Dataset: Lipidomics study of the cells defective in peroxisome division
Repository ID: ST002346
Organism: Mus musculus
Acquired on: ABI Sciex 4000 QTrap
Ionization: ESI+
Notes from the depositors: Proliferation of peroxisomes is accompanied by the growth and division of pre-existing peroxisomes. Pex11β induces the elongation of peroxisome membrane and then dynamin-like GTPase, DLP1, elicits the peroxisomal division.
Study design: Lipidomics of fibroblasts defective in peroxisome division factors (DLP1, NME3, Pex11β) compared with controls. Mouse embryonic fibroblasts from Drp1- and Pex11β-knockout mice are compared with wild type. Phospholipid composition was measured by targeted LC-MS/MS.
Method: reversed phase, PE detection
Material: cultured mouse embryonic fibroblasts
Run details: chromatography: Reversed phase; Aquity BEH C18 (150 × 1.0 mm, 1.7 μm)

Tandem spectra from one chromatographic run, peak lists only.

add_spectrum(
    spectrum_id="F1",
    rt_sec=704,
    peaks=[
    (407.2, 12),
    (434.0, 25),
    (434.2, 100),
    (434.4, 62),
    (434.6, 62),
    (434.8, 62),
    (435.1, 38),
    (435.5, 25),
    (435.8, 12),
    (436.0, 12),
    (436.2, 12),
    (451.3, 12),
    (451.8, 62),
    (452.8, 12),
    (453.6, 25)
]
)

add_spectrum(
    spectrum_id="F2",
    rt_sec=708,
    peaks=[
    (407.3, 20),
    (408.5, 20),
    (411.8, 20),
    (443.5, 20),
    (453.1, 20),
    (453.9, 100),
    (454.1, 40),
    (457.8, 20),
    (471.4, 20),
    (490.5, 20),
    (542.3, 20)
]
)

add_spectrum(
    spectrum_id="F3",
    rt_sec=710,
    peaks=[
    (409.5, 50),
    (409.8, 50),
    (436.3, 50),
    (440.2, 50),
    (455.0, 100),
    (471.2, 50),
    (1047.7, 50)
]
)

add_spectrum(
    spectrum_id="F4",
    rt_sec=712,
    peaks=[
    (433.9, 30),
    (434.1, 30),
    (434.5, 50),
    (434.9, 100),
    (435.2, 70),
    (435.6, 10),
    (435.8, 30),
    (436.5, 20),
    (436.9, 20),
    (438.1, 10),
    (451.2, 20),
    (451.6, 10),
    (451.9, 10),
    (452.3, 10),
    (452.8, 10),
    (539.2, 10),
    (553.3, 10),
    (1030.0, 10)
]
)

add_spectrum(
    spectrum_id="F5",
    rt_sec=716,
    peaks=[
    (409.8, 25),
    (440.1, 25),
    (453.7, 50),
    (454.0, 25),
    (454.3, 100),
    (485.2, 25),
    (486.5, 25),
    (499.4, 25)
]
)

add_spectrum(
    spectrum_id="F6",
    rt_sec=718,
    peaks=[
    (524.9, 100)
]
)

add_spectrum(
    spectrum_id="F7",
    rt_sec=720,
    peaks=[
    (407.6, 17),
    (410.4, 17),
    (434.1, 50),
    (434.2, 100),
    (434.8, 100),
    (435.0, 67),
    (435.8, 83),
    (436.0, 33),
    (436.8, 17),
    (437.0, 17),
    (437.7, 17),
    (451.3, 33),
    (451.5, 50),
    (451.9, 33),
    (452.2, 17),
    (453.0, 17),
    (453.6, 17),
    (495.7, 33)
]
)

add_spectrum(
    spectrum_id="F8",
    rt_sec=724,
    peaks=[
    (406.9, 33),
    (408.6, 33),
    (410.7, 33),
    (423.2, 33),
    (453.5, 33),
    (453.9, 33),
    (454.1, 67),
    (454.4, 100),
    (468.6, 33),
    (471.5, 33),
    (486.5, 33),
    (497.5, 33),
    (600.5, 33),
    (823.9, 33)
]
)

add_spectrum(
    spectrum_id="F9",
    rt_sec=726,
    peaks=[
    (436.1, 100),
    (437.6, 100),
    (654.6, 100)
]
)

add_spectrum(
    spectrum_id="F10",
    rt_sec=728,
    peaks=[
    (433.7, 11),
    (434.0, 11),
    (434.4, 100),
    (434.7, 56),
    (435.0, 44),
    (435.7, 33),
    (436.8, 11),
    (437.2, 11),
    (437.6, 11),
    (451.4, 11),
    (451.6, 11),
    (452.0, 11),
    (452.0, 22),
    (452.6, 11),
    (452.8, 11),
    (458.2, 22),
    (544.3, 11)
]
)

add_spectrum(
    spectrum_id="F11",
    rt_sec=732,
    peaks=[
    (409.3, 50),
    (409.6, 50),
    (450.3, 50),
    (453.4, 50),
    (453.7, 100),
    (453.9, 100),
    (454.3, 100),
    (555.4, 50),
    (570.2, 100),
    (576.1, 50),
    (698.5, 50)
]
)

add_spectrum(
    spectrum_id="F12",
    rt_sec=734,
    peaks=[
    (413.4, 100),
    (436.7, 100),
    (796.0, 100)
]
)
